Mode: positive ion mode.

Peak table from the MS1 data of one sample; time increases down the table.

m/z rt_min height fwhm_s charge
160.977 7.37 4.1e0 4 -
158.007 7.37 1.7e1 4 -
199.991 7.37 8.1e0 7 -
154.988 7.38 1.8e1 4 -
145.930 7.39 1.8e1 6 -
110.019 7.40 2.7e1 28 -
169.976 7.40 2.3e1 7 -
159.971 7.40 1.8e1 6 -
303.894 7.40 1.3e1 5 -
396.219 7.41 1.7e1 5 -
115.968 7.42 2.1e1 8 -
190.973 7.43 3.0e0 4 -
171.996 7.44 1.7e1 8 -
258.884 7.44 1.1e1 3 -
129.956 7.44 7.1e0 3 -
149.021 7.45 4.1e0 5 -
112.520 7.46 7.1e0 10 -
208.435 7.46 2.0e0 4 -
210.947 7.46 2.0e0 3 -
115.965 7.47 1.8e1 6 -
183.137 7.48 9.1e0 2 -
283.065 7.49 2.7e1 5 -
154.996 7.49 1.8e1 9 -
294.136 7.49 1.0e1 4 -
113.015 7.49 7.1e0 5 -
238.068 7.50 3.1e1 4 -
111.525 7.50 1.1e1 7 -
114.972 7.50 1.0e1 5 -
112.958 7.51 1.6e1 9 -
279.095 7.51 1.2e1 4 -
171.994 7.52 1.9e1 11 -
115.965 7.53 1.7e1 9 -
111.989 7.53 1.6e1 6 -
258.889 7.53 1.0e1 4 -
214.161 7.53 9.1e0 4 -
241.891 7.54 1.0e1 4 -
121.098 7.54 8.2e0 4 -
718.418 7.55 3.6e1 4 -
348.274 7.55 3.5e1 4 -
613.300 7.55 3.5e1 3 -
